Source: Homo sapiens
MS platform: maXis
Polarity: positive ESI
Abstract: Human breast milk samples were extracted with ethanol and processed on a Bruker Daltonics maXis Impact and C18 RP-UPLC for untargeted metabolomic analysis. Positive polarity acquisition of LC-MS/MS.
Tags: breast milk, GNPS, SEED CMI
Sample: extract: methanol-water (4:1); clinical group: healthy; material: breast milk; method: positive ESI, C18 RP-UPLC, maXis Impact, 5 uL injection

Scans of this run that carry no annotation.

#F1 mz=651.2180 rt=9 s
149.0637 | 11 / 199.9783 | 6 / 337.1058 | 100 / 338.1087 | 8 / 339.1094 | 14 / 373.3596 | 5 / 390.3245 | 5 / 393.0540 | 5 / 465.3993 | 6 / 474.4295 | 4 / 491.4096 | 6 / 500.8411 | 7 / 528.6061 | 5 / 528.9207 | 7 / 602.0393 | 5 / 612.7105 | 6 / 621.7266 | 5 / 622.0279 | 11

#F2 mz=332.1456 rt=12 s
105.0353 | 38 / 131.0025 | 5 / 149.0601 | 100 / 150.0628 | 19 / 155.9933 | 4 / 187.1150 | 5 / 200.9125 | 4 / 233.0668 | 5 / 254.9845 | 3 / 271.0230 | 3 / 278.9413 | 5 / 296.8372 | 3

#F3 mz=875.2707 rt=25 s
353.0914 | 4 / 362.0965 | 100 / 363.1006 | 8 / 533.1548 | 11 / 533.6595 | 6

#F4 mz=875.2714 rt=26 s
353.0920 | 4 / 362.0966 | 100 / 363.0996 | 10 / 533.1532 | 11 / 533.6537 | 5

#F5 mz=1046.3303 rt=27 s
163.0602 | 6 / 325.1140 | 7 / 343.1226 | 5 / 362.0967 | 100 / 363.1056 | 5 / 364.0936 | 4 / 365.1056 | 26 / 533.1536 | 47 / 533.6573 | 21 / 534.1591 | 5

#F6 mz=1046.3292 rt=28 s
163.0615 | 5 / 325.1117 | 7 / 343.1195 | 3 / 362.0964 | 100 / 363.0963 | 10 / 365.1059 | 23 / 533.1550 | 46 / 533.6556 | 16 / 534.1625 | 7

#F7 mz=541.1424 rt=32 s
97.0274 | 8 / 127.0610 | 8 / 133.0040 | 8 / 145.0493 | 11 / 158.0184 | 7 / 163.0621 | 9 / 198.9686 | 14 / 210.9774 | 11 / 234.9958 | 13 / 236.9979 | 8 / 277.0009 | 100 / 278.0060 | 9 / 279.0038 | 11 / 279.0448 | 8 / 289.0535 | 14 / 295.0108 | 18 / 300.9924 | 9 / 319.0123 | 13 / 337.0208 | 25 / 349.0229 | 11 / 360.0882 | 8 / 365.1083 | 8 / 371.0755 | 7 / 379.0402 | 31 / 397.0379 | 47 / 398.0409 | 8 / 399.0425 | 10 / 456.0544 | 9

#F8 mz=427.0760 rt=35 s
136.9599 | 5 / 143.0049 | 5 / 144.0644 | 5 / 158.9952 | 23 / 161.0066 | 6 / 164.9769 | 5 / 170.9972 | 14 / 177.0042 | 11 / 182.0309 | 6 / 182.9997 | 8 / 185.0147 | 7 / 189.0089 | 6 / 195.0193 | 12 / 201.0246 | 5 / 203.0212 | 13 / 207.0184 | 9 / 212.9997 | 7 / 219.0146 | 11 / 237.0277 | 30 / 261.0294 | 77 / 263.0291 | 5 / 272.0611 | 7 / 279.0382 | 100 / 280.0429 | 10 / 281.0438 | 6 / 321.0419 | 11 / 353.0972 | 9 / 365.1105 | 9

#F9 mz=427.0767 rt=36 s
111.9761 | 6 / 138.0559 | 6 / 140.9831 | 5 / 146.9867 | 6 / 153.0064 | 5 / 154.0226 | 5 / 161.0115 | 9 / 170.9981 | 21 / 177.0039 | 15 / 182.9934 | 11 / 185.0132 | 17 / 189.0043 | 13 / 194.9985 | 11 / 201.0060 | 31 / 207.0192 | 11 / 219.0153 | 12 / 220.0191 | 6 / 237.0302 | 17 / 261.0280 | 85 / 263.0563 | 7 / 272.0647 | 5 / 279.0386 | 100 / 280.0391 | 10 / 281.0479 | 6 / 297.0499 | 5 / 302.0753 | 5 / 330.1508 | 5 / 337.2043 | 6

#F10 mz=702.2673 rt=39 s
145.0494 | 11 / 163.0599 | 27 / 272.0662 | 8 / 281.0696 | 6 / 321.0487 | 3 / 325.1138 | 10 / 343.1219 | 4 / 344.0889 | 4 / 353.0911 | 17 / 362.0964 | 100 / 363.0995 | 5 / 365.1071 | 13

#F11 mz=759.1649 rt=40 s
191.0383 | 5 / 241.0459 | 5 / 261.0280 | 13 / 261.0486 | 13 / 276.9930 | 8 / 279.0382 | 33 / 297.0489 | 6 / 310.0166 | 4 / 321.0477 | 46 / 354.0992 | 4 / 362.0959 | 10 / 365.1053 | 7 / 391.0304 | 5 / 393.0789 | 9 / 417.0421 | 30 / 419.0471 | 12 / 435.0543 | 33 / 435.1385 | 5 / 436.0625 | 10 / 437.0155 | 5 / 437.0639 | 19 / 461.1043 | 6 / 483.1019 | 100 / 483.2062 | 4 / 484.1026 | 13 / 543.1291 | 8 / 603.1517 | 48 / 604.1333 | 5

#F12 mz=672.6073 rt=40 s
97.0313 | 6 / 149.0663 | 7 / 161.0314 | 8 / 182.0330 | 11 / 191.0341 | 24 / 193.0399 | 7 / 200.0457 | 28 / 243.0109 | 6 / 261.0227 | 10 / 263.0592 | 38 / 272.0642 | 38 / 272.1815 | 6 / 273.0876 | 8 / 277.0494 | 7 / 279.0400 | 27 / 281.0722 | 35 / 285.0367 | 6 / 313.0611 | 6 / 344.0865 | 14 / 348.0092 | 6 / 353.0856 | 34 / 362.0950 | 100 / 363.0517 | 8 / 363.0938 | 8 / 381.0672 | 6 / 483.0999 | 8 / 622.0267 | 20 / 623.0338 | 5

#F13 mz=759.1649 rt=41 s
170.9954 | 5 / 254.0103 | 8 / 261.0273 | 25 / 277.0040 | 8 / 279.0382 | 69 / 280.0378 | 6 / 321.0482 | 65 / 322.0536 | 13 / 341.0453 | 6 / 358.0099 | 5 / 365.1032 | 8 / 381.0897 | 9 / 393.0735 | 13 / 417.0482 | 52 / 418.0490 | 8 / 419.0416 | 22 / 435.0556 | 41 / 436.0666 | 7 / 437.0495 | 24 / 451.0574 | 7 / 483.0999 | 100 / 484.1065 | 31 / 519.0693 | 5 / 521.0988 | 6 / 564.1163 | 6 / 603.1422 | 57 / 604.1456 | 7 / 605.1447 | 17

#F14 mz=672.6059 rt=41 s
145.0519 | 11 / 163.0600 | 6 / 168.0354 | 6 / 182.0365 | 14 / 191.0390 | 45 / 200.0472 | 17 / 201.0061 | 8 / 207.0276 | 7 / 242.0615 | 12 / 246.0069 | 5 / 261.0296 | 19 / 263.0619 | 23 / 264.0674 | 7 / 272.0641 | 80 / 276.0501 | 7 / 279.0484 | 9 / 281.0703 | 38 / 302.0847 | 7 / 321.0484 | 13 / 332.0898 | 7 / 344.0884 | 28 / 353.0893 | 79 / 362.0964 | 100 / 363.1028 | 8 / 364.0658 | 11 / 483.1058 | 6 / 511.0876 | 6 / 622.0317 | 13

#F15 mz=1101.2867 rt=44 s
234.8833 | 6 / 326.0476 | 7 / 365.1046 | 20 / 366.1079 | 7 / 417.0426 | 15 / 417.3353 | 5 / 418.0490 | 6 / 419.0459 | 5 / 435.0564 | 32 / 437.0496 | 7 / 473.1043 | 5 / 483.1018 | 28 / 484.1064 | 14 / 492.0997 | 7 / 543.1199 | 8 / 559.6224 | 7 / 573.5784 | 7 / 603.1417 | 100 / 604.1443 | 23 / 664.1731 | 8 / 723.1902 | 12 / 725.2278 | 5 / 755.0330 | 5 / 759.1671 | 36 / 760.1650 | 11 / 761.1556 | 10 / 829.5803 | 5 / 903.5093 | 7

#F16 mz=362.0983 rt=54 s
85.0304 | 26 / 99.0467 | 36 / 101.0255 | 26 / 105.0321 | 41 / 109.0323 | 24 / 127.0392 | 71 / 143.0134 | 32 / 144.0278 | 41 / 161.0293 | 24 / 177.0097 | 93 / 179.0530 | 29 / 182.0327 | 63 / 189.0039 | 58 / 191.0389 | 100 / 200.0419 | 62 / 201.0117 | 66 / 213.0053 | 67 / 219.0159 | 43 / 247.0973 | 28 / 261.0234 | 43 / 263.0525 | 25 / 272.0620 | 38 / 279.0376 | 79 / 286.0287 | 25 / 305.0910 | 24 / 321.0537 | 31 / 325.2371 | 28 / 347.0856 | 30

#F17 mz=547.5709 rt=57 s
121.0479 | 13 / 135.0004 | 12 / 140.9809 | 18 / 185.0118 | 13 / 188.0684 | 21 / 189.0742 | 27 / 194.9945 | 21 / 200.0422 | 12 / 201.0074 | 18 / 241.0288 | 13 / 245.0361 | 13 / 261.0267 | 61 / 265.0246 | 13 / 274.9680 | 13 / 275.9072 | 15 / 277.0181 | 14 / 279.0375 | 100 / 297.0522 | 15 / 321.9449 | 13 / 325.0029 | 13 / 329.9860 | 17 / 337.0957 | 21 / 358.9895 | 13 / 365.1070 | 20 / 366.1316 | 12 / 391.0551 | 17 / 435.8802 | 13 / 438.0002 | 15

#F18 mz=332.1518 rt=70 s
105.0316 | 29 / 105.0663 | 4 / 109.0302 | 5 / 133.9863 | 4 / 135.0162 | 6 / 149.0596 | 100 / 150.0614 | 22 / 152.0184 | 6 / 191.0646 | 4 / 250.9752 | 5 / 258.9313 | 6 / 275.1123 | 4 / 313.1972 | 7 / 330.1921 | 5

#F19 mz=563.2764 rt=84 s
122.9601 | 8 / 185.0044 | 9 / 185.0767 | 6 / 200.9348 | 6 / 212.0025 | 6 / 247.0993 | 6 / 249.1572 | 100 / 249.2030 | 6 / 250.1605 | 25 / 251.1753 | 7 / 279.0448 | 13 / 281.0100 | 7 / 285.0529 | 7 / 303.8873 | 8 / 309.3070 | 7 / 321.0479 | 8 / 324.9500 | 6 / 333.9480 | 8 / 337.6836 | 8 / 338.1050 | 7 / 360.9744 | 7 / 368.4389 | 9 / 375.0003 | 6 / 389.0192 | 8 / 418.0468 | 6 / 460.5109 | 8 / 472.8719 | 7

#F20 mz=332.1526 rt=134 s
77.0595 | 4 / 105.0338 | 45 / 117.0604 | 4 / 149.0178 | 4 / 149.0582 | 100 / 150.0683 | 6 / 153.0176 | 4 / 167.0230 | 3 / 199.0668 | 3 / 215.0235 | 4 / 233.1336 | 3 / 247.1365 | 3 / 251.9774 | 3 / 286.8809 | 4 / 314.0765 | 3 / 317.1838 | 3

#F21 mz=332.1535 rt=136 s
105.0357 | 23 / 106.0362 | 7 / 149.0592 | 100 / 150.0643 | 4 / 153.0074 | 5 / 165.0590 | 5 / 167.0385 | 5 / 177.9867 | 4 / 179.0045 | 6 / 186.9927 | 4 / 198.0260 | 5 / 205.0132 | 7 / 246.9592 | 4 / 291.9652 | 5 / 293.0108 | 5 / 294.1891 | 4 / 295.1965 | 13 / 296.1856 | 4 / 299.0884 | 4 / 313.2000 | 8 / 313.2220 | 8 / 314.1677 | 6 / 329.1318 | 4 / 330.2022 | 4 / 330.2322 | 4

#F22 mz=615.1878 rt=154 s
301.0730 | 15 / 337.1050 | 100 / 338.1083 | 20

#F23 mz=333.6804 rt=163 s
93.0469 | 7 / 105.0337 | 32 / 110.0700 | 45 / 114.1122 | 8 / 127.0493 | 10 / 149.0589 | 100 / 150.0585 | 11 / 162.0672 | 15 / 165.0512 | 7 / 165.0767 | 12 / 183.1475 | 8 / 190.9619 | 7 / 205.1194 | 6 / 205.8880 | 8 / 207.0872 | 66 / 208.0935 | 9 / 212.1095 | 6 / 212.9489 | 6 / 215.0156 | 8 / 224.1144 | 14 / 227.0738 | 9 / 229.0718 | 10 / 235.0830 | 18 / 252.1066 | 27 / 253.1187 | 10 / 303.1528 | 7 / 331.1443 | 8 / 331.2110 | 21

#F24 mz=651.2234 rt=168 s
143.9863 | 7 / 224.9276 | 6 / 228.9894 | 7 / 231.1251 | 5 / 260.0417 | 7 / 315.1251 | 6 / 337.1073 | 100 / 337.1735 | 7 / 338.1080 | 18 / 339.1150 | 16 / 365.9750 | 5 / 413.0136 | 8 / 419.4605 | 5 / 460.0230 | 5 / 466.8928 | 6 / 468.9379 | 5 / 471.1071 | 5 / 476.0707 | 5 / 499.1840 | 5 / 518.8840 | 5 / 543.2363 | 5 / 582.0587 | 5 / 602.0149 | 10 / 622.0320 | 13

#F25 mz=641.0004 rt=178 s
129.1050 | 42 / 229.0773 | 34 / 265.0312 | 31 / 284.0742 | 31 / 301.9552 | 31 / 308.9637 | 28 / 323.0614 | 30 / 338.1039 | 29 / 342.2068 | 29 / 379.0518 | 28 / 393.9628 | 34 / 425.0723 | 31 / 433.4841 | 27 / 457.5249 | 27 / 457.9732 | 26 / 463.9803 | 26 / 482.8377 | 26 / 488.8034 | 30 / 489.5631 | 29 / 500.0506 | 35 / 520.0053 | 32 / 573.4681 | 34 / 582.0058 | 26 / 582.0668 | 27 / 602.0361 | 100 / 603.0334 | 38 / 622.0300 | 50 / 637.9856 | 27

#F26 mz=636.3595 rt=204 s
110.0720 | 40 / 181.0953 | 24 / 183.1483 | 42 / 205.1154 | 47 / 208.1079 | 37 / 209.0917 | 25 / 211.1442 | 47 / 252.1073 | 30 / 294.1797 | 50 / 322.1777 | 36 / 363.7126 | 23 / 379.1691 | 22 / 393.2116 | 36 / 415.2599 | 25 / 420.2290 | 100 / 420.7247 | 37 / 421.2271 | 23 / 448.2325 | 64 / 468.7603 | 41 / 469.2602 | 31 / 520.2742 | 20 / 525.2944 | 30 / 525.8047 | 23 / 560.3575 | 21 / 588.3497 | 32 / 589.3508 | 27 / 627.3521 | 50 / 627.8615 | 21

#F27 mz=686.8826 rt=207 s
110.0714 | 28 / 119.0810 | 65 / 183.1484 | 79 / 195.0768 | 43 / 202.1180 | 16 / 205.1183 | 23 / 211.1452 | 53 / 212.1020 | 13 / 230.1137 | 100 / 231.1163 | 15 / 252.1089 | 48 / 282.1819 | 47 / 308.1834 | 14 / 334.1861 | 22 / 365.2052 | 46 / 365.7072 | 23 / 379.1689 | 18 / 379.2354 | 13 / 413.7283 | 30 / 448.2306 | 40 / 449.2324 | 13 / 456.2741 | 13 / 478.3026 | 14 / 519.2670 | 29 / 572.3281 | 36 / 572.8321 | 27 / 615.3632 | 19 / 666.3552 | 12

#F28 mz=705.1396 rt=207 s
183.1495 | 7 / 195.0892 | 4 / 226.1566 | 4 / 227.1042 | 4 / 229.1537 | 100 / 230.1569 | 16 / 313.9276 | 4 / 431.2991 | 7 / 467.3430 | 3 / 549.9954 | 3 / 550.3290 | 5 / 602.0200 | 10 / 610.8252 | 3 / 634.8192 | 5 / 644.0115 | 13 / 649.3662 | 3 / 656.3349 | 4 / 683.8538 | 6

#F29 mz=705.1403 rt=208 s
112.0847 | 5 / 125.0746 | 4 / 129.1020 | 5 / 157.1104 | 12 / 167.1495 | 5 / 182.0782 | 5 / 183.1485 | 11 / 211.1427 | 5 / 227.1012 | 5 / 229.1544 | 100 / 230.1580 | 19 / 279.1528 | 4 / 314.1334 | 5 / 415.9753 | 4 / 425.0090 | 4 / 432.2950 | 5 / 498.8308 | 4 / 512.8290 | 4 / 539.2726 | 4 / 602.0230 | 8 / 608.3268 | 4 / 638.0383 | 4 / 644.0200 | 12 / 645.0206 | 5 / 687.8429 | 4

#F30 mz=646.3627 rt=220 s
115.0870 | 31 / 129.1002 | 49 / 169.1328 | 61 / 171.1486 | 77 / 183.1471 | 20 / 197.1275 | 37 / 198.1237 | 34 / 199.1090 | 46 / 199.1433 | 100 / 211.1434 | 33 / 217.1375 | 16 / 226.1185 | 82 / 226.1538 | 42 / 227.1022 | 69 / 228.1084 | 17 / 248.1606 | 22 / 261.0899 | 22 / 310.2125 | 15 / 312.2263 | 34 / 340.1894 | 33 / 409.2827 | 18 / 411.2232 | 21 / 422.2466 | 15 / 471.2360 | 20 / 508.3517 | 14 / 575.8279 | 20 / 600.2730 | 19 / 644.0178 | 19

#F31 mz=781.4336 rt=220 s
129.1030 | 14 / 169.1318 | 25 / 171.1502 | 55 / 181.0950 | 13 / 197.1264 | 18 / 198.1226 | 25 / 199.1080 | 17 / 199.1423 | 80 / 211.1424 | 19 / 226.1186 | 100 / 226.1574 | 27 / 227.1036 | 32 / 243.1378 | 13 / 261.0930 | 10 / 269.2005 | 10 / 310.2196 | 11 / 312.2260 | 17 / 338.1382 | 10 / 340.1832 | 29 / 564.6475 | 10 / 600.2606 | 12 / 654.5956 | 10 / 687.3710 | 10 / 689.3858 | 11 / 720.8885 | 10 / 731.9020 | 13 / 732.6605 | 11 / 750.4509 | 12

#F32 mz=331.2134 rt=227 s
99.0805 | 3 / 105.0335 | 21 / 110.9724 | 3 / 130.9047 | 4 / 131.0019 | 4 / 148.0259 | 4 / 149.0597 | 100 / 149.0981 | 4 / 150.0642 | 12 / 168.9509 | 4 / 170.8956 | 4 / 178.9371 | 4 / 187.0094 | 3 / 195.0194 | 3 / 211.0607 | 8 / 226.9445 | 4 / 229.0803 | 5 / 232.0524 | 4 / 267.0049 | 4 / 293.1688 | 3 / 295.1901 | 6 / 331.2125 | 40

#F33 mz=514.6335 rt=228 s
86.0981 | 7 / 115.0866 | 9 / 129.1019 | 20 / 157.0983 | 9 / 169.1317 | 23 / 171.1125 | 22 / 181.0976 | 17 / 185.0928 | 17 / 187.1458 | 15 / 197.1042 | 43 / 197.1652 | 10 / 198.1235 | 8 / 199.1084 | 12 / 214.1316 | 25 / 242.1906 | 8 / 263.1385 | 100 / 264.1411 | 17 / 268.1306 | 18 / 268.1788 | 6 / 279.1510 | 7 / 296.1712 | 39 / 312.2093 | 15 / 313.2007 | 19 / 416.2539 | 6 / 444.2423 | 26 / 445.2450 | 10 / 458.2699 | 6 / 475.7815 | 6

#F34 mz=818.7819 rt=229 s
102.0568 | 10 / 129.1033 | 11 / 136.0749 | 11 / 169.1342 | 34 / 171.1490 | 53 / 197.1303 | 33 / 198.1242 | 14 / 199.1444 | 100 / 226.1182 | 91 / 226.1560 | 17 / 227.1009 | 42 / 283.1298 | 16 / 286.1711 | 11 / 310.2134 | 13 / 312.2247 | 14 / 340.1863 | 23 / 452.2144 | 11 / 535.3208 | 12 / 600.2729 | 15 / 641.3640 | 10 / 650.0126 | 12 / 714.7132 | 11 / 715.0601 | 14 / 715.3748 | 19 / 740.4370 | 11 / 752.4123 | 14 / 752.7399 | 12 / 753.0772 | 18

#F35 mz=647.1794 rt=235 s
105.0327 | 6 / 124.0450 | 5 / 149.0661 | 5 / 199.0996 | 6 / 199.1270 | 5 / 243.9592 | 5 / 244.0180 | 5 / 262.1039 | 5 / 287.0878 | 5 / 333.0622 | 89 / 334.0655 | 24 / 334.1189 | 6 / 335.0588 | 18 / 337.1042 | 100 / 338.1075 | 13 / 339.1092 | 8 / 374.8772 | 6 / 385.0505 | 8 / 386.4533 | 6 / 396.0379 | 6 / 450.0220 | 5 / 518.1589 | 6 / 522.1805 | 5 / 536.9462 | 5 / 582.9666 | 6 / 622.0415 | 10 / 644.0081 | 20 / 645.0128 | 6

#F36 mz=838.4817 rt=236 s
169.1322 | 16 / 170.1380 | 14 / 171.1490 | 29 / 197.1261 | 13 / 198.1221 | 18 / 199.1436 | 100 / 200.1480 | 14 / 211.1482 | 8 / 226.1165 | 25 / 244.1643 | 21 / 245.1651 | 19 / 296.1994 | 9 / 312.2302 | 16 / 409.2751 | 16 / 410.2787 | 12 / 452.2224 | 8 / 454.8925 | 8 / 480.3567 | 10 / 584.3095 | 17 / 584.8126 | 20 / 603.3007 | 9 / 622.0306 | 14 / 682.3741 | 23 / 682.8668 | 15 / 683.3652 | 12 / 699.3893 | 8 / 738.9169 | 16 / 739.4199 | 8

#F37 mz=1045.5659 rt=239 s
136.0753 | 32 / 169.1328 | 33 / 197.1283 | 45 / 226.0840 | 28 / 243.1082 | 100 / 298.1743 | 39 / 334.1831 | 25 / 372.1550 | 55 / 415.2539 | 34 / 449.2345 | 23 / 464.2191 | 25 / 468.2157 | 24 / 485.2349 | 51 / 572.3253 | 37 / 572.8392 | 29 / 578.2646 | 24 / 589.3174 | 22 / 598.3186 | 35 / 666.3526 | 26 / 701.3654 | 23 / 701.8796 | 24 / 711.3911 | 23 / 729.4148 | 27 / 782.8990 | 35 / 784.9478 | 33 / 785.4437 | 50 / 862.4728 | 41 / 863.4706 | 24

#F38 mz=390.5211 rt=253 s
112.9925 | 65 / 167.0280 | 65 / 171.0075 | 62 / 188.9116 | 81 / 207.0391 | 66 / 232.9468 | 57 / 245.1068 | 63 / 251.0579 | 73 / 275.1550 | 77 / 300.9850 | 100 / 304.0539 | 63 / 310.9313 | 67 / 315.1893 | 59 / 333.0820 | 63 / 334.8652 | 56 / 339.2046 | 76

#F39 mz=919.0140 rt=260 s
110.0708 | 39 / 159.1083 | 26 / 169.1352 | 81 / 183.1459 | 35 / 200.1015 | 73 / 205.1178 | 87 / 211.1436 | 39 / 230.1122 | 59 / 280.1649 | 100 / 282.1796 | 43 / 298.1761 | 26 / 313.1872 | 75 / 365.2053 | 46 / 409.2424 | 34 / 413.7374 | 24 / 426.2343 | 39 / 448.2278 | 29 / 486.2424 | 30 / 519.2676 | 26 / 539.3515 | 26 / 549.3041 | 33 / 572.3272 | 27 / 615.3687 | 35 / 666.3573 | 30 / 712.3730 | 25 / 729.3990 | 26 / 740.3681 | 32 / 862.4764 | 32

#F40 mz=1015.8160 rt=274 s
101.0685 | 20 / 110.0708 | 23 / 169.1322 | 65 / 171.1109 | 20 / 197.1288 | 79 / 205.1196 | 23 / 211.1419 | 27 / 230.1131 | 34 / 252.1079 | 28 / 268.1656 | 20 / 280.1641 | 20 / 282.1778 | 26 / 325.1865 | 100 / 326.1877 | 20 / 396.2248 | 72 / 397.2298 | 33 / 414.2298 | 21 / 456.7733 | 19 / 485.2327 | 23 / 509.3087 | 39 / 572.3231 | 41 / 572.8287 | 24 / 622.3948 | 32 / 658.3723 | 23 / 862.4760 | 30 / 863.4728 | 21 / 973.5374 | 33 / 973.7929 | 27

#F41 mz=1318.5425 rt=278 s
169.1343 | 32 / 197.1280 | 35 / 205.1148 | 35 / 226.1196 | 60 / 272.1744 | 41 / 280.1649 | 28 / 282.1815 | 27 / 300.1728 | 72 / 354.1761 | 94 / 369.1908 | 77 / 387.2025 | 58 / 426.2337 | 49 / 448.2310 | 30 / 453.2470 | 54 / 468.2617 | 62 / 486.2703 | 30 / 552.3134 | 40 / 572.3299 | 36 / 572.8298 | 40 / 663.4161 | 28 / 784.9448 | 33 / 785.4456 | 50 / 862.4796 | 66 / 906.5482 | 30 / 955.5590 | 26 / 956.0634 | 32 / 1143.6517 | 100 / 1144.6476 | 56

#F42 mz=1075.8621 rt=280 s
183.1482 | 28 / 185.0905 | 10 / 185.1649 | 12 / 197.1279 | 7 / 211.1442 | 17 / 213.1556 | 16 / 215.1378 | 100 / 226.1190 | 28 / 243.1459 | 7 / 310.2130 | 9 / 332.1609 | 7 / 344.2026 | 7 / 354.1751 | 11 / 356.1937 | 7 / 378.2042 | 20 / 395.3012 | 10 / 423.2961 | 13 / 453.2554 | 16 / 552.3077 | 12 / 552.3436 | 7 / 577.3150 | 7 / 636.2989 | 7 / 653.8951 | 7 / 663.3584 | 8 / 691.3537 | 7 / 763.7319 | 8 / 787.9659 | 8 / 1042.1609 | 7

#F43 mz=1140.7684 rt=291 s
183.1482 | 39 / 198.1237 | 21 / 199.1807 | 20 / 226.1192 | 100 / 226.1543 | 25 / 252.1081 | 25 / 282.1772 | 16 / 323.1706 | 30 / 325.1893 | 24 / 354.1778 | 43 / 355.2366 | 19 / 408.2505 | 17 / 422.2362 | 24 / 436.2550 | 24 / 440.2511 | 18 / 493.2775 | 16 / 511.2898 | 32 / 533.3105 | 16 / 552.3177 | 19 / 624.3741 | 55 / 625.3721 | 19 / 691.3805 | 18 / 697.3651 | 16 / 698.3732 | 16 / 862.4703 | 31 / 946.5275 | 21 / 1051.5947 | 56 / 1052.5909 | 18

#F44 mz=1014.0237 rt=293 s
101.0724 | 20 / 169.1326 | 24 / 183.1523 | 51 / 197.1263 | 31 / 198.1215 | 29 / 199.1384 | 21 / 211.1447 | 42 / 226.1202 | 100 / 227.1213 | 21 / 227.1745 | 19 / 268.1693 | 20 / 282.1845 | 19 / 308.1727 | 21 / 309.1558 | 21 / 323.1707 | 76 / 354.1773 | 32 / 426.2382 | 21 / 436.2516 | 38 / 511.2872 | 31 / 533.3166 | 20 / 552.3224 | 25 / 572.3360 | 31 / 598.2996 | 29 / 604.3257 | 19 / 624.3722 | 36 / 729.3973 | 24 / 785.4494 | 19 / 952.5281 | 20

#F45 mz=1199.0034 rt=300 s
183.1488 | 15 / 198.1226 | 22 / 199.1426 | 15 / 211.1426 | 28 / 226.1175 | 100 / 226.1539 | 20 / 227.1218 | 20 / 244.1642 | 27 / 260.1067 | 14 / 323.1666 | 33 / 327.1671 | 31 / 342.1760 | 17 / 366.1410 | 13 / 422.2444 | 15 / 436.2519 | 30 / 437.2586 | 13 / 452.2838 | 13 / 469.2783 | 15 / 470.2435 | 14 / 511.2932 | 20 / 624.3707 | 14 / 687.3843 | 53 / 687.8811 | 46 / 688.3937 | 24 / 905.4758 | 16 / 947.5339 | 13 / 1059.6212 | 22 / 1060.6141 | 23

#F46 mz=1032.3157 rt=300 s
101.0715 | 12 / 129.1018 | 12 / 136.0756 | 11 / 169.1347 | 32 / 171.1480 | 14 / 183.1501 | 33 / 197.1271 | 18 / 198.1233 | 16 / 199.1415 | 23 / 204.0866 | 22 / 211.1437 | 35 / 226.1182 | 100 / 227.1183 | 17 / 252.1091 | 10 / 308.1971 | 10 / 309.1552 | 15 / 323.1709 | 21 / 325.1858 | 11 / 327.1718 | 12 / 339.1961 | 11 / 340.1835 | 12 / 436.2530 | 22 / 470.2467 | 11 / 511.2854 | 20 / 598.3036 | 15 / 624.3702 | 15 / 698.3701 | 10 / 905.4861 | 10

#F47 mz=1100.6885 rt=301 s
110.0730 | 12 / 169.1333 | 17 / 171.1487 | 18 / 183.1485 | 36 / 197.1251 | 17 / 198.1238 | 18 / 199.1429 | 41 / 211.1423 | 42 / 226.1182 | 100 / 226.1530 | 16 / 227.1177 | 9 / 257.1248 | 13 / 260.1050 | 10 / 312.2249 | 13 / 323.1684 | 21 / 327.1635 | 13 / 354.1816 | 11 / 422.2375 | 11 / 436.2543 | 21 / 448.2263 | 10 / 452.2832 | 9 / 470.2451 | 10 / 508.3512 | 9 / 511.2861 | 16 / 598.3046 | 13 / 624.3768 | 13 / 862.4728 | 10 / 1059.6105 | 11

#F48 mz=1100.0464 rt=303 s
169.1325 | 30 / 171.1482 | 26 / 183.1474 | 37 / 198.1242 | 26 / 199.1422 | 41 / 211.1436 | 44 / 226.1190 | 100 / 227.1211 | 24 / 245.1286 | 19 / 257.1294 | 15 / 260.1046 | 16 / 323.1725 | 31 / 327.1642 | 23 / 340.1872 | 16 / 354.1815 | 25 / 388.1629 | 19 / 436.2592 | 34 / 437.2598 | 14 / 452.2781 | 16 / 453.2468 | 17 / 470.2435 | 17 / 511.2859 | 22 / 552.3124 | 14 / 598.2979 | 16 / 624.3729 | 27 / 697.3716 | 25 / 784.9489 | 15 / 1059.6304 | 15

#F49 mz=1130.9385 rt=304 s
183.1486 | 36 / 198.1229 | 19 / 211.1431 | 40 / 226.1190 | 100 / 227.1201 | 16 / 323.1711 | 31 / 327.1645 | 22 / 339.2034 | 21 / 354.1801 | 18 / 356.1920 | 12 / 408.2587 | 13 / 426.2325 | 13 / 436.2533 | 45 / 440.2502 | 14 / 453.2437 | 13 / 470.2451 | 16 / 511.2838 | 22 / 533.3048 | 12 / 598.3057 | 18 / 601.2975 | 18 / 624.3715 | 29 / 697.3657 | 14 / 785.4489 | 13 / 862.4767 | 15 / 946.5449 | 13 / 1043.5763 | 16 / 1044.0726 | 14 / 1059.6188 | 21

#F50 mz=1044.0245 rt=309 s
115.0859 | 13 / 136.0740 | 19 / 169.1317 | 17 / 183.1495 | 41 / 197.1276 | 13 / 211.1442 | 33 / 215.1374 | 16 / 217.1331 | 15 / 226.1183 | 100 / 227.1205 | 16 / 233.1268 | 15 / 260.1063 | 15 / 308.2028 | 13 / 323.1715 | 32 / 324.2259 | 14 / 327.1669 | 15 / 339.2016 | 17 / 354.1790 | 20 / 422.2386 | 20 / 436.2532 | 29 / 437.2545 | 19 / 453.2458 | 19 / 470.2486 | 15 / 507.2235 | 14 / 511.2843 | 16 / 598.2978 | 20 / 624.3728 | 20 / 721.4287 | 14

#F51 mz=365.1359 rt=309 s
123.0743 | 4 / 143.0019 | 4 / 145.1012 | 4 / 160.9881 | 4 / 173.1342 | 5 / 183.0702 | 15 / 201.0787 | 11 / 202.0849 | 4 / 219.0895 | 29 / 220.0809 | 5 / 224.0949 | 4 / 237.1001 | 100 / 238.0201 | 5 / 238.1067 | 8 / 249.1022 | 5 / 252.0966 | 6 / 255.1102 | 20 / 259.9864 | 4 / 279.1237 | 7 / 287.0732 | 6 / 294.8925 | 6 / 309.0915 | 4 / 311.0017 | 4 / 321.2114 | 5 / 335.0457 | 4 / 363.1117 | 4 / 363.1949 | 7
